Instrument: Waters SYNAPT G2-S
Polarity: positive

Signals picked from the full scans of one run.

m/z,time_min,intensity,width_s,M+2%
823.753,12.93,4.6e2,11,-
856.685,12.93,4.4e2,12,-
816.658,12.93,4.2e2,17,-
971.742,12.93,4.0e2,12,-
811.583,12.93,4.0e2,5,-
489.293,12.93,4.0e2,10,-
827.646,12.93,4.0e2,14,-
898.777,12.93,3.9e2,25,-
799.676,12.93,3.9e2,12,-
797.739,12.93,3.8e2,13,-
250.179,12.93,3.8e2,9,-
790.638,12.93,3.7e2,18,-
335.125,12.93,3.5e2,27,-
855.743,12.93,3.5e2,21,-
846.751,12.93,3.4e2,11,-
996.761,12.95,6.3e2,14,-
952.742,12.95,4.8e2,6,-
280.097,12.95,4.5e2,48,-
857.691,12.95,4.2e2,4,-
291.143,12.95,3.6e2,12,-
702.538,12.95,3.6e2,10,-
228.203,12.97,4.2e2,19,-
717.503,12.97,4.2e2,13,-
919.701,12.97,4.0e2,9,-
855.679,12.97,3.4e2,17,-
600.431,12.98,1.2e3,86,-
953.733,12.98,6.4e2,7,-
871.719,12.98,4.5e2,14,-
633.506,12.98,3.8e2,13,-
733.536,12.98,3.8e2,12,-
908.706,12.98,3.7e2,9,-
997.759,13.00,8.7e2,9,-
818.602,13.00,8.3e2,5,-
926.712,13.00,7.0e2,10,-
326.378,13.00,6.0e2,10,-
845.688,13.00,5.0e2,4,-
504.440,13.00,4.9e2,5,-
732.516,13.00,4.2e2,12,-
831.689,13.00,4.0e2,10,-
830.670,13.00,4.0e2,39,-
512.416,13.00,3.8e2,22,-
698.591,13.00,3.4e2,17,-
549.412,13.02,6.3e3,5,9
818.611,13.02,1.3e3,6,-
255.065,13.02,7.2e2,5,-
414.978,13.02,5.8e2,4,-
172.095,13.02,4.9e2,7,-
133.064,13.02,4.4e2,24,-
738.575,13.02,4.2e2,14,-
323.058,13.03,8.1e3,3,-
544.457,13.03,4.6e3,6,-
355.284,13.03,3.4e3,7,-
792.590,13.03,3.3e3,6,14
420.042,13.03,2.3e3,4,-
367.022,13.03,1.3e3,3,-
383.316,13.03,1.2e3,5,-
345.040,13.03,9.3e2,4,-
484.934,13.03,9.2e2,3,-
952.728,13.03,8.7e2,8,-
462.952,13.03,8.0e2,4,-
361.014,13.03,7.5e2,4,-
351.016,13.03,4.5e2,5,-
814.574,13.03,3.9e2,7,-
644.470,13.03,3.5e2,8,-
565.386,13.05,8.4e3,6,10
131.064,13.05,4.7e2,8,-
483.221,13.05,3.6e2,9,-
255.219,13.07,3.5e3,4,-
124.087,13.07,1.6e3,5,-
356.282,13.07,1.2e3,5,-
194.118,13.07,9.1e2,4,-
150.113,13.07,5.4e2,5,-
240.232,13.07,4.9e2,55,-
230.140,13.07,4.6e2,6,-
506.320,13.07,4.4e2,7,-
144.992,13.10,5.3e3,4,-
1101.895,13.14,5.4e3,7,-
1169.701,13.14,3.8e3,8,-
1039.399,13.15,9.1e3,7,-
1101.544,13.15,9.0e3,6,-
1040.181,13.15,8.9e3,7,-
1036.679,13.15,8.9e3,8,-
1169.138,13.15,8.8e3,5,-
1040.348,13.15,8.4e3,7,-
1039.567,13.15,8.2e3,7,-
985.592,13.15,8.2e3,7,-
1039.346,13.15,7.8e3,7,-
1166.075,13.15,7.8e3,6,-
1036.569,13.15,7.7e3,7,-
982.383,13.15,7.4e3,7,-
1098.014,13.15,7.4e3,7,-
1112.316,13.15,7.2e3,7,-
984.803,13.15,7.1e3,6,-
933.214,13.15,7.0e3,6,-
982.167,13.15,7.0e3,7,-
1039.734,13.15,6.7e3,7,-
1181.833,13.15,6.6e3,7,-
985.487,13.15,6.5e3,6,-
1170.517,13.15,6.3e3,6,-
1181.897,13.15,5.6e3,6,-
